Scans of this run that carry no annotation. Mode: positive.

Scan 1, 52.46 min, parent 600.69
175.1329,"100"
233.1744,"50"
481.3340,"30"
505.3347,"22"
413.2641,"20"
447.2919,"18"
563.3749,"17"
389.2499,"14"
478.3277,"14"
176.1362,"12"
482.3360,"10"
313.2738,"10"
367.2683,"9"
309.2273,"9"

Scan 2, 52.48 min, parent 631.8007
175.1330,"100"
157.1224,"42"
233.1745,"34"
149.0232,"22"
227.2004,"14"
199.1694,"13"
176.1362,"11"
309.2784,"11"
228.2044,"10"
291.2154,"9"
413.2675,"9"
389.2497,"9"
621.4169,"9"
563.3762,"9"

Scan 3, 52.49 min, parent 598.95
175.1329,"100"
157.1223,"47"
233.1747,"35"
149.0234,"22"
227.2002,"19"
481.3337,"18"
505.3337,"13"
447.2929,"11"
133.0859,"10"
255.2314,"10"
563.3786,"10"
413.2650,"9"
176.1364,"9"
389.2520,"8"

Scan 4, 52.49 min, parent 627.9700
227.2005,"100"
175.1331,"51"
149.0233,"28"
157.1223,"24"
233.1750,"20"
228.2047,"16"
355.0703,"7"
621.4154,"6"
159.1379,"4"
299.0616,"4"
413.2632,"4"
478.3281,"4"
563.3745,"4"
285.0096,"3"

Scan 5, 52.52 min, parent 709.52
184.0733,"100"
693.6136,"69"
162.1125,"33"
278.2840,"24"
175.1329,"21"
185.0768,"17"
532.5080,"10"
649.6237,"10"
233.1746,"9"
157.1223,"7"
336.3261,"6"
264.2684,"6"
422.3623,"6"
380.3169,"5"

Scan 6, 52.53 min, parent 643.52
500.4824,"100"
262.2527,"51"
501.4858,"46"
280.2632,"33"
175.1330,"26"
518.4927,"19"
157.1222,"11"
233.1745,"11"
263.2565,"11"
519.4971,"8"
358.3108,"8"
502.4887,"7"
281.2672,"7"
278.2840,"5"

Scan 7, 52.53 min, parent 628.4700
227.2004,"100"
175.1330,"51"
149.0233,"44"
228.2041,"19"
157.1222,"19"
233.1748,"17"
199.1692,"13"
309.2792,"11"
621.4177,"7"
184.0734,"6"
133.0862,"5"
355.0713,"5"
505.3351,"3"
563.3780,"3"

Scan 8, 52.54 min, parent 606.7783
175.1330,"100"
255.2318,"96"
227.2005,"92"
157.1224,"49"
233.1744,"41"
256.2357,"21"
184.0733,"20"
228.2033,"19"
133.0861,"18"
149.0235,"17"
283.2629,"15"
199.1689,"10"
291.2159,"9"
238.2525,"8"

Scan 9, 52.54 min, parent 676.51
537.4877,"100"
278.2839,"82"
290.2839,"68"
175.1329,"37"
291.2872,"22"
279.2875,"19"
292.2990,"19"
233.1747,"18"
157.1221,"17"
173.1325,"14"
149.0234,"11"
523.4727,"8"
357.2417,"7"
535.4709,"7"

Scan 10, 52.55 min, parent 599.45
175.1329,"100"
157.1223,"46"
233.1745,"38"
481.3340,"23"
149.0233,"18"
563.3763,"16"
505.3337,"15"
447.2925,"14"
389.2520,"13"
227.2006,"13"
413.2656,"12"
478.3306,"11"
133.0862,"11"
255.2319,"10"

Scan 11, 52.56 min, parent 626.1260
227.2005,"100"
175.1329,"93"
157.1224,"43"
149.0234,"42"
233.1746,"30"
355.0693,"12"
184.0733,"11"
621.4152,"9"
159.1380,"9"
299.0611,"9"
176.1362,"9"
505.3327,"8"
167.0339,"7"
563.3746,"7"

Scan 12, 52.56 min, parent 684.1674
460.3629,"100"
236.1491,"54"
442.3520,"41"
461.3663,"29"
175.1328,"23"
458.3467,"20"
682.5641,"18"
149.0233,"15"
474.3793,"14"
446.3478,"14"
359.0281,"12"
443.3566,"11"
157.1224,"11"
233.1748,"10"

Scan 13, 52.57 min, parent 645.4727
500.4823,"100"
501.4857,"65"
262.2527,"60"
175.1329,"56"
280.2632,"39"
157.1223,"23"
263.2561,"23"
233.1747,"20"
149.0234,"18"
518.4926,"16"
502.4896,"15"
519.4963,"12"
281.2668,"12"
278.2841,"9"

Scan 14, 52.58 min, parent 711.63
693.6140,"100"
162.1125,"70"
694.6172,"52"
278.2840,"42"
711.6241,"25"
175.1330,"25"
184.0734,"23"
616.5277,"17"
649.6241,"14"
532.5089,"13"
695.6212,"12"
233.1746,"12"
422.3626,"12"
264.2684,"12"

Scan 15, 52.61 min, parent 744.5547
184.0734,"100"
59.0500,"13"
86.0971,"13"
185.0769,"6"
125.0000,"4"
57.0343,"3"
60.0816,"2"

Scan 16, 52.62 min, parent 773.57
175.1330,"100"
184.0734,"80"
233.1747,"45"
383.2040,"27"
413.2657,"23"
195.0032,"22"
737.5015,"16"
505.3334,"15"
393.2964,"13"
447.2938,"13"
167.0342,"13"
679.4602,"12"
478.3281,"12"
299.0602,"12"

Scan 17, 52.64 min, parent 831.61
605.5112,"100"
184.0733,"70"
175.1329,"65"
606.5157,"42"
355.0693,"29"
233.1745,"28"
299.0615,"28"
359.0280,"25"
227.2004,"20"
285.0092,"19"
353.2651,"18"
413.2666,"17"
367.2807,"17"
225.0423,"17"

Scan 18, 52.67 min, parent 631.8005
175.1329,"100"
157.1223,"43"
233.1746,"38"
149.0232,"33"
227.2005,"22"
199.1691,"20"
309.2786,"19"
228.2035,"13"
447.2927,"10"
413.2674,"9"
505.3324,"9"
563.3719,"8"
176.1362,"8"
133.0859,"8"

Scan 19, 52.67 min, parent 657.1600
175.1330,"100"
227.2005,"54"
157.1223,"43"
233.1746,"39"
462.1891,"23"
290.2842,"22"
278.2838,"21"
389.1601,"17"
390.1668,"17"
563.3751,"17"
173.1325,"17"
505.3363,"15"
621.4190,"15"
512.4838,"13"

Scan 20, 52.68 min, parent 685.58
460.3630,"100"
442.3525,"43"
685.5801,"41"
236.1491,"41"
461.3665,"36"
443.3557,"16"
149.0234,"11"
175.1329,"10"
462.3686,"6"
237.1526,"6"
144.1020,"6"
474.3789,"5"
233.1745,"5"
359.0281,"5"

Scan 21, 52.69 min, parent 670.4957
446.3472,"100"
149.0233,"86"
227.2003,"60"
236.1490,"53"
460.3628,"51"
175.1329,"45"
428.3364,"35"
447.3504,"27"
442.3524,"25"
157.1222,"20"
233.1745,"20"
461.3661,"15"
429.3389,"10"
167.0340,"9"

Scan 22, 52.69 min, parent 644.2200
500.4820,"100"
175.1329,"60"
262.2525,"52"
501.4857,"40"
280.2628,"33"
157.1222,"25"
233.1741,"22"
518.4919,"16"
149.0234,"15"
263.2568,"13"
358.3078,"13"
278.2833,"13"
502.4950,"12"
519.4970,"9"

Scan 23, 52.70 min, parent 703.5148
184.0734,"100"
175.1330,"47"
149.0235,"23"
233.1747,"21"
561.4871,"21"
157.1224,"19"
290.2839,"17"
227.2005,"15"
312.3262,"12"
679.4589,"12"
304.2997,"12"
563.3781,"11"
621.4167,"11"
505.3338,"10"

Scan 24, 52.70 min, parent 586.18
227.2005,"100"
175.1330,"51"
157.1223,"21"
474.3138,"20"
228.2040,"18"
233.1747,"13"
255.2314,"12"
149.0234,"10"
199.1689,"9"
283.2629,"7"
296.2936,"6"
278.2827,"6"
475.3146,"6"
133.0858,"5"

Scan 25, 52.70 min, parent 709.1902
184.0734,"100"
693.6136,"71"
175.1330,"42"
162.1124,"36"
278.2840,"30"
233.1746,"21"
185.0769,"18"
157.1224,"17"
472.3629,"14"
413.2660,"14"
236.1490,"12"
149.0234,"11"
649.6240,"9"
536.5400,"9"

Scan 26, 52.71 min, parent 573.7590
175.1329,"100"
157.1223,"46"
233.1746,"33"
312.2978,"25"
413.2664,"19"
311.2938,"17"
282.2791,"17"
149.0234,"14"
133.0861,"11"
447.2918,"9"
176.1364,"9"
159.1380,"8"
264.2686,"8"
478.3325,"7"

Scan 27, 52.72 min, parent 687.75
461.3662,"100"
685.5800,"89"
149.0233,"55"
460.3629,"53"
236.1491,"45"
443.3554,"41"
175.1329,"37"
462.3693,"24"
442.3523,"24"
237.1521,"19"
233.1745,"18"
157.1222,"16"
290.2837,"13"
547.4730,"11"

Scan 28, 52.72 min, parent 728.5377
184.0734,"100"
311.2578,"15"
175.1330,"12"
233.1747,"6"
726.6243,"5"
157.1224,"5"
312.2617,"4"
209.1049,"3"
223.0633,"2"

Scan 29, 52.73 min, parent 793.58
283.2629,"100"
227.2005,"91"
284.2662,"26"
184.0734,"24"
413.2660,"24"
228.2038,"18"
175.1330,"13"
255.2318,"13"
233.1743,"7"
313.2736,"6"
301.1407,"5"
414.2691,"5"
285.2691,"3"
256.2354,"3"

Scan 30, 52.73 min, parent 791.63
283.2629,"100"
227.2005,"91"
184.0733,"21"
284.2662,"20"
228.2038,"15"
255.2316,"13"
413.2658,"11"
175.1329,"9"
233.1746,"4"
167.0340,"3"
301.1411,"2"
256.2353,"2"

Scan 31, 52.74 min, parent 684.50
460.3631,"100"
442.3526,"41"
236.1492,"34"
461.3665,"29"
443.3560,"12"
175.1329,"5"
144.1018,"5"
462.3693,"4"
237.1525,"3"
446.3468,"3"
149.0233,"3"
474.3764,"3"
359.0280,"2"
157.1223,"2"

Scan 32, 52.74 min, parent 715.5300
357.1881,"100"
149.0234,"78"
175.1330,"68"
227.2006,"67"
494.1927,"62"
184.0734,"56"
493.1862,"51"
343.1711,"48"
193.0683,"42"
495.1980,"40"
195.0838,"39"
233.1746,"34"
271.1147,"31"
358.1926,"31"

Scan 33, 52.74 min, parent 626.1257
227.2004,"100"
175.1329,"61"
149.0234,"45"
157.1222,"26"
233.1744,"23"
621.4197,"10"
563.3810,"9"
447.2919,"8"
505.3343,"8"
355.0695,"7"
285.0095,"7"
167.0339,"7"
159.1380,"5"
299.0612,"5"

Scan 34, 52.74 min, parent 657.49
175.1330,"100"
227.2005,"55"
157.1224,"41"
233.1746,"40"
278.2840,"25"
290.2839,"21"
173.1326,"21"
505.3347,"19"
447.2926,"17"
563.3768,"16"
462.1895,"16"
621.4176,"15"
357.2426,"15"
257.2262,"14"

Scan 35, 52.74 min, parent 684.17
460.3629,"100"
442.3523,"43"
236.1491,"36"
461.3662,"32"
443.3558,"11"
175.1330,"5"
144.1019,"5"
237.1524,"4"
462.3669,"3"
446.3467,"3"
149.0234,"3"
162.1126,"2"
233.1747,"2"

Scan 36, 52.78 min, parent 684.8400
460.3629,"100"
442.3524,"43"
236.1490,"35"
461.3661,"32"
443.3556,"12"
144.1019,"5"
462.3689,"5"
237.1524,"4"
175.1330,"3"
149.0233,"3"
162.1124,"2"

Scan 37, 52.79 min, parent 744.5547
184.0734,"100"
59.0500,"18"
86.0970,"12"
185.0770,"5"
125.0000,"5"
311.2578,"4"
57.0344,"3"
87.0447,"3"
117.0914,"3"
60.0816,"2"

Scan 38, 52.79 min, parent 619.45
175.1329,"100"
157.1224,"47"
233.1745,"38"
447.2937,"18"
184.0734,"17"
505.3357,"15"
149.0233,"13"
563.3782,"12"
572.5392,"10"
239.1066,"10"
389.2499,"10"
176.1369,"9"
574.5558,"9"
133.0861,"9"

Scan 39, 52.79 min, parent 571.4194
175.1329,"100"
311.2940,"62"
227.2008,"42"
283.2622,"39"
233.1746,"35"
413.2657,"17"
312.2975,"16"
282.2785,"15"
264.2681,"10"
367.2678,"9"
176.1363,"9"
228.2041,"9"
284.2655,"8"
422.8020,"7"

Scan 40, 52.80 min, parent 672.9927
290.2840,"100"
278.2840,"88"
227.2005,"59"
233.1747,"21"
446.3477,"19"
670.5618,"16"
447.3511,"15"
279.2874,"15"
291.2874,"15"
304.2992,"11"
236.1491,"10"
228.2038,"10"
460.3634,"9"
393.2977,"9"

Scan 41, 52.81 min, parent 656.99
175.1329,"100"
227.2004,"76"
157.1223,"44"
233.1745,"40"
418.3522,"28"
512.4825,"27"
290.2837,"22"
278.2840,"20"
173.1325,"17"
334.3093,"15"
257.2260,"14"
274.2529,"14"
513.4868,"14"
228.2035,"13"

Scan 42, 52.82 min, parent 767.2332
184.0734,"100"
255.2317,"67"
175.1330,"45"
256.2351,"37"
577.5190,"30"
233.1748,"21"
578.5221,"17"
551.5035,"12"
583.4692,"10"
185.0794,"8"
579.5306,"8"
313.2738,"7"
561.4867,"7"
327.2894,"6"

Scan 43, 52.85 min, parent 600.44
175.1330,"100"
233.1746,"43"
447.2925,"32"
563.3765,"30"
505.3347,"28"
389.2509,"26"
481.3340,"23"
413.2665,"21"
291.2166,"10"
176.1364,"10"
311.2936,"10"
448.2966,"9"
482.3389,"8"
255.2310,"8"

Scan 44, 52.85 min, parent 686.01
460.3630,"100"
442.3524,"42"
236.1491,"40"
461.3663,"35"
443.3557,"14"
462.3693,"7"
144.1019,"5"
237.1526,"5"
175.1330,"3"
149.0234,"3"
444.3598,"3"
162.1124,"2"

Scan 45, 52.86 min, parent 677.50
537.4875,"100"
538.4907,"34"
175.1329,"21"
278.2838,"21"
292.2994,"18"
157.1222,"9"
233.1743,"8"
283.2621,"7"
535.4719,"7"
290.2836,"7"
173.1322,"7"
279.2876,"7"
259.2414,"5"
282.2795,"5"

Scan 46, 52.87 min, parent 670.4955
149.0233,"100"
227.2004,"65"
175.1329,"49"
446.3474,"38"
233.1747,"22"
157.1223,"21"
460.3630,"20"
236.1491,"20"
428.3355,"15"
447.3496,"13"
442.3514,"11"
167.0339,"9"
359.0289,"9"
361.0258,"8"

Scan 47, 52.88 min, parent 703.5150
184.0733,"100"
175.1330,"58"
309.2786,"50"
149.0234,"25"
561.4877,"24"
157.1221,"23"
233.1745,"23"
304.2998,"20"
278.2844,"19"
290.2842,"17"
227.2006,"17"
562.4908,"12"
299.0605,"12"
285.0081,"11"

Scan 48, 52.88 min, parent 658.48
175.1329,"100"
233.1747,"47"
157.1224,"45"
278.2839,"42"
227.2006,"34"
621.4189,"26"
447.2927,"25"
505.3335,"23"
418.3519,"21"
563.3753,"20"
389.2508,"20"
290.2838,"17"
173.1327,"15"
357.2418,"14"

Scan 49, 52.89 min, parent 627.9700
227.2004,"100"
175.1329,"43"
149.0233,"26"
157.1221,"21"
233.1745,"15"
228.2039,"14"
355.0684,"6"
159.1377,"6"
285.0099,"6"
313.2729,"5"
505.3328,"5"
359.0271,"5"
413.2646,"5"
309.2783,"5"

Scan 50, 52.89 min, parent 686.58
460.3629,"100"
684.5765,"58"
236.1491,"45"
442.3524,"44"
461.3661,"39"
443.3558,"18"
686.5843,"12"
462.3689,"8"
237.1525,"6"
144.1018,"6"
444.3593,"4"
175.1329,"4"
149.0233,"3"

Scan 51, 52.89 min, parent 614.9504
175.1330,"100"
227.2005,"57"
233.1746,"48"
572.5394,"24"
277.2158,"20"
413.2660,"20"
294.2786,"16"
505.3344,"16"
563.3760,"15"
309.2790,"14"
612.9167,"14"
199.1694,"13"
447.2922,"13"
228.2039,"13"

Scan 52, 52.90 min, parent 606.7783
175.1329,"100"
157.1223,"42"
233.1747,"34"
133.0860,"31"
149.0230,"14"
184.0738,"13"
505.3349,"10"
159.1377,"9"
563.3754,"9"
239.1482,"8"
283.2628,"8"
176.1364,"7"
291.2164,"7"
225.0425,"7"

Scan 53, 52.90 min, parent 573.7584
175.1329,"100"
157.1223,"47"
233.1744,"36"
413.2656,"21"
149.0234,"16"
284.2659,"15"
283.2625,"14"
505.3329,"12"
176.1364,"12"
563.3777,"12"
447.2929,"11"
133.0861,"11"
159.1378,"9"
389.2517,"9"

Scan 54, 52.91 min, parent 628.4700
227.2005,"100"
175.1330,"48"
149.0234,"37"
157.1224,"23"
233.1749,"17"
228.2039,"15"
447.2923,"9"
621.4183,"9"
309.2776,"9"
505.3336,"7"
563.3773,"7"
199.1691,"7"
389.2494,"6"
176.1361,"5"

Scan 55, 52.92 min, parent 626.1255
227.2005,"100"
175.1330,"54"
149.0235,"35"
157.1223,"25"
233.1744,"21"
355.0703,"8"
299.0609,"7"
285.0078,"6"
167.0337,"6"
133.0862,"5"
159.1379,"3"
184.0734,"3"
223.0637,"3"
621.4134,"3"

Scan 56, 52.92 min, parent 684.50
460.3630,"100"
442.3525,"40"
236.1491,"34"
461.3664,"30"
443.3557,"12"
144.1020,"5"
462.3690,"4"
237.1527,"3"
175.1334,"2"

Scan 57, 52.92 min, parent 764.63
255.2318,"100"
283.2630,"22"
227.2005,"22"
256.2351,"17"
184.0734,"13"
577.5190,"6"
284.2667,"5"
175.1331,"5"
228.2039,"4"
575.5041,"2"

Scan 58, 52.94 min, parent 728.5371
184.0734,"100"
311.2578,"28"
175.1330,"18"
233.1747,"8"
312.2611,"7"
157.1223,"7"
209.1049,"7"
547.4701,"4"
708.6318,"4"
223.0632,"3"
359.0282,"3"
237.2213,"2"
563.3773,"2"
299.0612,"2"

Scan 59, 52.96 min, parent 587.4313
175.1329,"100"
413.2662,"49"
157.1223,"44"
227.2003,"39"
233.1745,"38"
296.2948,"30"
228.2038,"27"
149.0232,"19"
447.2919,"19"
563.3763,"18"
301.1414,"17"
505.3340,"17"
278.2842,"15"
199.1693,"14"

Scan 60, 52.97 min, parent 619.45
175.1329,"100"
233.1744,"38"
574.5555,"16"
617.5991,"12"
572.5411,"11"
575.5592,"10"
563.3770,"9"
309.2285,"9"
176.1362,"9"
291.2154,"9"
184.0733,"8"
239.1072,"8"
251.1844,"8"
447.2917,"7"

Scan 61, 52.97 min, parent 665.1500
523.4721,"100"
175.1330,"49"
524.4756,"46"
589.2074,"38"
359.0284,"24"
590.2119,"21"
157.1223,"21"
233.1747,"18"
533.1447,"18"
591.2058,"11"
149.0235,"10"
525.4803,"9"
534.1489,"9"
278.2835,"9"

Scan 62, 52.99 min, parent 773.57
227.2005,"100"
309.2786,"90"
310.2820,"19"
228.2039,"15"
184.0734,"15"
175.1331,"13"
225.1000,"6"
233.1746,"6"
195.0032,"3"
413.2661,"3"
771.5938,"3"
447.2953,"3"
383.2045,"3"
505.3354,"3"

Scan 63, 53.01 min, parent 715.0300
175.1330,"100"
149.0234,"97"
227.2005,"86"
184.0735,"80"
536.5039,"62"
457.2651,"60"
233.1747,"44"
157.1223,"37"
416.1464,"33"
694.6163,"32"
264.2687,"23"
712.6118,"21"
162.1127,"20"
225.0425,"18"

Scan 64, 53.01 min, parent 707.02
184.0734,"100"
175.1330,"14"
278.2838,"11"
185.0770,"6"
233.1742,"6"
157.1223,"6"
536.5401,"6"
689.6202,"4"
149.0234,"4"
162.1127,"4"
551.5057,"4"
602.5520,"3"
290.2841,"3"
309.2779,"3"

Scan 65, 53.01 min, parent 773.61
227.2004,"100"
309.2784,"89"
310.2818,"22"
228.2038,"15"
184.0734,"11"
175.1329,"10"
225.0998,"6"
233.1748,"5"
771.5917,"3"
413.2646,"3"
383.2038,"3"
195.0029,"2"
505.3345,"2"
679.4596,"2"

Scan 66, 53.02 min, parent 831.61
184.0734,"100"
605.5108,"60"
175.1329,"58"
233.1745,"29"
299.0614,"27"
355.0698,"25"
606.5147,"24"
359.0279,"22"
285.0094,"18"
413.2664,"15"
225.0425,"14"
313.2739,"12"
478.3294,"12"
353.2664,"11"

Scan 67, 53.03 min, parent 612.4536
175.1329,"100"
227.2004,"95"
285.0094,"56"
157.1223,"49"
355.0695,"49"
233.1743,"38"
299.0611,"28"
356.0699,"23"
286.0101,"21"
357.0673,"17"
239.0945,"17"
287.0063,"17"
149.0232,"15"
225.0425,"13"

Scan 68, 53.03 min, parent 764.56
255.2317,"100"
283.2629,"96"
227.2005,"83"
284.2663,"18"
256.2350,"18"
228.2038,"14"
184.0734,"12"
401.2110,"10"
577.5195,"7"
175.1330,"4"
575.5034,"3"
402.2148,"3"
583.4688,"3"

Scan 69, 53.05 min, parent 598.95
175.1330,"100"
157.1225,"39"
233.1745,"31"
227.2005,"17"
481.3333,"16"
375.1710,"14"
149.0235,"12"
133.0863,"10"
255.2317,"9"
176.1364,"9"
299.0623,"9"
159.1382,"8"
311.2940,"8"
413.2671,"8"

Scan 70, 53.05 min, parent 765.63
283.2629,"100"
255.2317,"91"
227.2005,"90"
284.2662,"20"
256.2352,"17"
184.0734,"16"
228.2039,"15"
401.2108,"12"
175.1330,"9"
577.5197,"9"
402.2145,"4"
578.5209,"4"
233.1746,"3"
583.4698,"3"

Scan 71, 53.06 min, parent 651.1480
175.1330,"100"
233.1749,"43"
157.1223,"42"
184.0734,"11"
176.1361,"11"
149.0233,"10"
159.1382,"9"
291.2166,"9"
621.4160,"7"
234.1783,"7"
447.2896,"7"
251.1853,"7"
173.1175,"6"
349.2570,"6"

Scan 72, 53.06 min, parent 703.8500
184.0735,"100"
175.1331,"60"
561.4884,"52"
309.2786,"46"
562.4914,"28"
701.6018,"27"
233.1747,"26"
157.1224,"26"
149.0234,"24"
290.2840,"22"
304.2999,"21"
278.2841,"19"
227.2004,"16"
679.4589,"15"

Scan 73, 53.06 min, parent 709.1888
474.3788,"100"
693.6138,"56"
236.1491,"56"
472.3631,"55"
184.0734,"46"
162.1125,"43"
278.2840,"39"
456.3681,"36"
175.1330,"35"
454.3525,"24"
475.3826,"20"
233.1745,"18"
157.1223,"14"
473.3666,"13"

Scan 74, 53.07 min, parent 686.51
460.3630,"100"
684.5766,"58"
442.3524,"43"
236.1491,"41"
461.3663,"37"
443.3559,"17"
462.3690,"7"
237.1523,"6"
144.1019,"5"
444.3583,"3"

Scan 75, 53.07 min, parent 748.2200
184.0734,"100"
283.2628,"14"
227.2005,"12"
255.2318,"10"
185.0768,"9"
284.2662,"3"
186.0777,"2"
256.2351,"2"

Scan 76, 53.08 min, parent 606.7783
175.1329,"100"
157.1224,"45"
233.1745,"40"
133.0860,"37"
184.0733,"19"
149.0233,"13"
563.3763,"12"
239.1486,"11"
505.3336,"11"
291.2163,"9"
389.2498,"9"
159.1383,"9"
447.2909,"9"
176.1360,"8"

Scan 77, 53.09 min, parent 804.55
413.2661,"100"
414.2693,"33"
301.1409,"28"
184.0734,"10"
175.1330,"6"
302.1445,"6"
189.0158,"6"
415.2722,"5"
171.0053,"4"
233.1749,"3"
227.2005,"3"

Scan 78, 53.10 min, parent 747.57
184.0734,"100"
283.2630,"12"
227.2005,"11"
185.0769,"10"
255.2318,"8"
284.2665,"2"
186.0779,"2"

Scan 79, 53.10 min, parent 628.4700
227.2004,"100"
175.1330,"44"
149.0234,"32"
157.1222,"21"
233.1747,"17"
228.2036,"15"
447.2918,"7"
355.0685,"7"
285.0089,"6"
621.4169,"6"
313.2737,"5"
176.1360,"5"
299.0609,"5"
505.3343,"4"

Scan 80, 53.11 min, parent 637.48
175.1330,"100"
233.1747,"46"
157.1224,"40"
149.0234,"28"
184.0734,"23"
447.2924,"23"
621.4179,"22"
505.3347,"20"
563.3773,"18"
525.1807,"18"
223.0636,"18"
581.2435,"15"
389.2505,"15"
447.1118,"14"

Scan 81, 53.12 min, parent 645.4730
175.1330,"100"
149.0235,"45"
157.1223,"42"
535.3397,"41"
233.1744,"35"
479.2307,"31"
173.1326,"21"
259.2422,"20"
135.1168,"17"
385.2370,"17"
357.2426,"14"
643.4693,"14"
176.1366,"11"
264.0663,"10"

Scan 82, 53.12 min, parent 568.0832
311.2941,"100"
227.2005,"50"
175.1330,"34"
157.1223,"18"
425.8270,"12"
399.1175,"11"
149.0234,"11"
264.2685,"9"
233.1743,"9"
422.8040,"7"
407.8174,"7"
278.2843,"7"
343.0559,"6"
283.2615,"6"

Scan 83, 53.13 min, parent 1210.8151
259.1692,"100"
203.1067,"22"
260.1725,"16"
219.1744,"12"
184.0734,"6"
415.1749,"5"
163.1117,"4"
217.1586,"4"
188.0833,"3"
204.1099,"3"
237.1122,"3"
471.2378,"3"
161.0961,"3"
221.1172,"2"

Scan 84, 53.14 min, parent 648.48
233.1744,"100"
535.3399,"64"
184.0735,"35"
646.5050,"31"
479.2315,"30"
536.3453,"25"
368.3878,"24"
291.2160,"23"
227.2005,"20"
278.2835,"19"
591.3962,"18"
592.3995,"16"
234.1780,"15"
367.2682,"14"

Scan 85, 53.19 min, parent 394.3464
149.0234,"100"
150.0267,"55"
394.3466,"26"
71.0863,"17"
57.0707,"13"
151.0282,"8"
72.0896,"4"
167.0337,"3"
58.0740,"2"

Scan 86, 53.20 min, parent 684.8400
460.3630,"100"
442.3524,"44"
236.1491,"36"
461.3662,"34"
443.3557,"12"
462.3688,"5"
144.1019,"5"
237.1526,"4"

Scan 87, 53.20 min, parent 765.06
283.2629,"100"
227.2005,"92"
255.2317,"38"
284.2662,"23"
401.2109,"21"
228.2039,"15"
184.0733,"11"
256.2354,"7"
175.1330,"5"
402.2141,"5"
577.5195,"4"
583.4688,"3"
575.4996,"3"
561.4867,"2"

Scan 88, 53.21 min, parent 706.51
184.0734,"100"
278.2839,"23"
175.1330,"12"
689.6190,"10"
162.1124,"8"
602.5511,"6"
185.0766,"6"
157.1222,"5"
149.0235,"5"
233.1743,"4"
645.6292,"4"
536.5404,"4"
336.3260,"4"
394.3471,"3"

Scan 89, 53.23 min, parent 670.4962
149.0234,"100"
227.2005,"52"
175.1329,"44"
157.1224,"19"
233.1746,"19"
167.0339,"11"
446.3450,"9"
361.0248,"7"
285.0094,"7"
299.0608,"7"
359.0282,"6"
355.0698,"5"
291.2159,"5"
225.0428,"4"

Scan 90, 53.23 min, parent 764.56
283.2628,"100"
227.2004,"95"
255.2316,"29"
401.2108,"22"
284.2661,"19"
184.0733,"15"
228.2037,"15"
577.5173,"5"
175.1330,"5"
256.2350,"5"
402.2141,"5"
583.4703,"3"
575.5010,"3"
394.3472,"3"

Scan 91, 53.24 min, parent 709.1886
474.3788,"100"
693.6137,"85"
278.2840,"73"
162.1125,"66"
236.1493,"62"
184.0733,"56"
472.3633,"54"
175.1330,"51"
456.3679,"39"
454.3524,"27"
475.3822,"23"
233.1744,"23"
157.1223,"21"
460.3635,"18"

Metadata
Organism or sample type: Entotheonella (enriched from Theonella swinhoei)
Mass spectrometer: Q Exactive
Study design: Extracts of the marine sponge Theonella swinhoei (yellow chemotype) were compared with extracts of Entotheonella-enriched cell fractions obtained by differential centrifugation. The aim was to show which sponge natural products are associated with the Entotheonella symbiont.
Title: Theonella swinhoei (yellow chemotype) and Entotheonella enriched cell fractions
